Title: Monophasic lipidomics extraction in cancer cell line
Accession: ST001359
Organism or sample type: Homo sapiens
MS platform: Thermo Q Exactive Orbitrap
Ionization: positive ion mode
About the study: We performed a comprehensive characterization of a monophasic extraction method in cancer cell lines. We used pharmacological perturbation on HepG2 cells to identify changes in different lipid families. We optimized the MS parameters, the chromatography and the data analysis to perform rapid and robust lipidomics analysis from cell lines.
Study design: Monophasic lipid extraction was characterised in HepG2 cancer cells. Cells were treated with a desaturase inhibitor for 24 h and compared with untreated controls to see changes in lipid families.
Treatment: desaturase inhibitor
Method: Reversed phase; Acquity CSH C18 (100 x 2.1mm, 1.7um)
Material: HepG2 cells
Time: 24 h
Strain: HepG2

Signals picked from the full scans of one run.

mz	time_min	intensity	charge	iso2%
302.1448	10.30	2.7e5	-	-
592.5677	10.30	2.4e5	1	-
798.6027	10.31	2.2e6	1	14
820.5825	10.31	5.6e5	1	-
836.6172	10.31	4.6e5	1	-
683.5023	10.31	2.4e5	1	-
714.7455	10.31	2.1e5	-	-
940.5428	10.31	2.0e5	1	-
770.6519	10.32	3.9e6	1	13
667.5286	10.32	1.2e6	1	10
803.6871	10.32	1.2e6	1	-
824.6548	10.32	8.5e5	1	-
752.6407	10.32	6.1e5	1	14
752.5665	10.32	2.5e5	-	-
775.6701	10.33	4.0e6	1	14
662.5728	10.33	2.9e6	1	13
780.5918	10.33	2.2e6	1	11
632.5990	10.33	8.0e5	1	-
730.5758	10.33	5.0e5	1	-
802.5749	10.33	4.6e5	1	-
806.6070	10.33	3.3e5	1	-
693.5451	10.33	3.3e5	-	-
732.6505	10.33	2.9e5	1	-
719.7032	10.33	2.7e5	1	-
810.6018	10.34	6.6e5	1	-
1114.6753	10.34	4.8e5	1	29
1075.5831	10.34	3.3e5	1	-
614.5890	10.34	2.5e5	-	-
857.7554	10.34	2.0e5	-	-
994.7160	10.36	2.8e6	1	18
758.2224	10.36	2.2e6	1	52
688.5876	10.36	1.4e6	1	14
1151.5784	10.36	1.0e6	1	-
606.5829	10.36	5.3e5	-	-
1145.5596	10.36	5.2e5	-	-
814.3128	10.36	3.8e5	1	-
475.3076	10.36	2.5e5	2	-
1069.5704	10.36	2.3e5	-	-
1053.6006	10.36	1.4e6	1	14
1173.5615	10.36	8.7e5	1	-
1047.5863	10.36	6.9e5	1	-
1167.5450	10.36	4.0e5	1	-
954.7214	10.36	3.9e5	1	-
570.4580	10.36	2.8e5	-	-
990.6171	10.36	2.2e5	2	-
955.6234	10.37	2.0e6	1	17
813.0768	10.37	6.6e5	1	-
748.5874	10.37	4.5e5	1	-
882.1453	10.37	3.9e5	-	-
871.7401	10.37	2.9e5	-	-
1066.5568	10.37	2.0e5	-	-
932.5699	10.37	1.9e5	-	-
933.6430	10.39	5.5e6	1	16
910.5923	10.39	5.3e5	1	-
816.7261	10.39	4.1e5	-	-
832.6577	10.39	4.0e5	1	-
1146.5635	10.39	3.3e5	-	-
944.7072	10.39	2.2e5	-	-
812.6140	10.40	1.7e6	-	-
582.5826	10.40	1.2e6	1	-
851.6391	10.40	1.1e6	1	-
928.7087	10.40	1.0e6	1	28
1088.6621	10.40	6.3e5	1	-
984.6745	10.40	3.6e5	-	-
526.4322	10.40	2.9e5	-	-
918.6973	10.40	2.6e5	-	-
838.6285	10.42	1.9e6	1	-
714.6045	10.42	8.0e5	-	-
826.6304	10.42	4.8e5	-	-
1002.7421	10.42	4.5e5	1	-
622.6133	10.42	3.4e5	-	-
865.6451	10.42	3.0e5	-	-
623.6167	10.42	2.8e5	-	-
778.5913	10.42	2.5e5	-	-
607.4701	10.43	3.9e6	1	11
907.6276	10.43	3.8e6	1	15
929.6086	10.43	1.5e6	1	30
1155.0481	10.43	1.2e6	1	-
1027.5861	10.43	8.5e5	1	15
630.6180	10.43	7.6e5	1	-
604.6037	10.43	7.2e5	1	-
1021.5709	10.43	5.5e5	1	-
803.4155	10.43	3.9e5	-	-
732.5900	10.43	2.6e5	-	-
831.4103	10.43	2.3e5	-	-
391.2847	10.45	3.7e6	-	-
569.5144	10.45	2.8e6	1	-
839.6995	10.45	1.5e6	1	17
711.4540	10.45	1.3e6	1	-
656.6177	10.45	1.2e6	1	-
1181.0656	10.45	1.0e6	1	-
1125.5612	10.45	6.9e5	1	-
936.6055	10.45	6.8e5	1	-
285.2424	10.45	6.7e5	1	-
628.5885	10.45	5.9e5	1	-
650.5731	10.45	5.3e5	-	-
1147.5452	10.45	5.0e5	1	-
774.6021	10.45	4.7e5	-	-
1119.5445	10.45	4.0e5	1	-
682.5731	10.45	3.9e5	-	-
874.6327	10.45	3.8e5	1	-
901.3883	10.45	3.7e5	1	-
786.6390	10.45	3.5e5	-	-
538.5557	10.45	2.6e5	-	-
923.3704	10.45	2.2e5	-	-
595.5304	10.47	4.8e6	1	10
341.3050	10.47	9.0e5	1	-
892.6774	10.47	6.8e5	1	18
338.3420	10.47	5.3e5	-	-
920.6360	10.47	3.9e5	1	-
600.5556	10.47	3.9e5	1	-
627.5354	10.47	3.5e5	-	-
870.6241	10.47	3.4e5	1	-
1141.5269	10.47	3.0e5	-	-
976.7256	10.47	2.1e5	-	-
808.6658	10.48	4.6e6	-	-
990.7446	10.48	1.6e6	1	25
626.5712	10.48	1.1e6	-	-
646.6132	10.48	6.4e5	1	-
820.6605	10.48	6.3e5	1	-
1012.7263	10.48	6.3e5	1	-
864.6375	10.48	5.6e5	-	-
829.4307	10.48	5.1e5	1	-
664.6213	10.48	4.8e5	1	-
958.5904	10.48	3.1e5	-	-
626.5363	10.48	2.9e5	-	-
666.6385	10.48	2.4e5	-	-
1088.5743	10.48	2.3e5	-	-
646.5480	10.48	2.3e5	-	-
667.5273	10.49	2.4e6	1	13
392.2881	10.49	9.4e5	1	-
653.5829	10.49	7.8e5	-	-
968.6176	10.49	7.5e5	1	17
708.5880	10.49	6.9e5	1	18
927.4067	10.49	6.8e5	1	13
1182.7936	10.49	6.1e5	1	35
680.4810	10.49	4.2e5	1	-
1060.5763	10.49	3.3e5	1	-
1165.7647	10.49	3.3e5	-	-
1187.7490	10.49	2.9e5	1	-
756.5893	10.49	2.9e5	1	-
274.2741	10.49	2.9e5	-	-
731.4523	10.49	2.8e5	-	-
676.5886	10.49	2.4e5	-	-
698.5943	10.49	2.1e5	-	-
737.4707	10.50	3.3e6	1	9
824.6161	10.50	2.0e6	1	-
688.5872	10.50	1.7e6	1	12
848.6161	10.50	1.4e6	1	21
654.6047	10.50	1.4e6	1	-
857.4283	10.50	7.7e5	1	-
696.6506	10.50	5.0e5	1	-
866.6655	10.50	5.0e5	-	-
300.1446	10.50	4.7e5	-	-
668.6185	10.50	4.6e5	1	-
693.5445	10.50	4.5e5	-	-
846.5963	10.50	3.5e5	1	-
683.5019	10.50	3.0e5	1	52
1047.3666	10.50	2.9e5	-	-
1069.3470	10.50	2.7e5	-	-
955.4048	10.50	2.4e5	-	-
679.4841	10.50	2.2e5	-	-
1075.3649	10.50	2.2e5	-	-
753.4457	10.50	2.1e5	-	-
682.6347	10.52	1.6e6	1	12
621.5453	10.52	1.3e6	1	11
782.6507	10.52	1.3e6	1	-
964.7299	10.52	9.0e5	1	24
949.3898	10.52	6.1e5	1	-
986.7110	10.52	4.2e5	1	-
311.2582	10.52	2.8e5	-	-
742.6201	10.52	2.3e5	1	-
851.4108	10.52	2.1e5	-	-
800.6613	10.53	4.1e6	1	16
798.6015	10.53	3.3e6	1	-
822.6427	10.53	2.7e6	1	-
665.5827	10.53	1.4e6	1	-
868.6793	10.53	1.3e6	1	19
679.5990	10.53	3.1e5	-	-
942.6017	10.53	2.9e5	1	-
734.6047	10.53	2.4e5	1	-
564.5722	10.53	2.2e5	-	-
659.5011	10.54	2.6e6	1	14
714.6039	10.54	1.1e6	1	15
820.5822	10.54	7.8e5	1	-
719.5607	10.54	4.6e5	-	-
608.5989	10.54	3.6e5	1	-
768.5911	10.54	3.1e5	1	-
940.5421	10.54	2.8e5	1	-
813.6225	10.54	2.6e5	-	-
956.6282	10.54	2.1e5	-	-
855.4470	10.54	2.0e5	1	-
582.5830	10.55	2.1e6	1	9
763.4869	10.55	1.9e6	1	10
478.3899	10.55	1.9e6	1	-
354.2853	10.55	1.0e6	1	-
883.4453	10.55	5.8e5	1	-
1002.7462	10.55	5.5e5	1	-
652.5878	10.55	4.8e5	-	-
953.4241	10.55	2.9e5	1	-
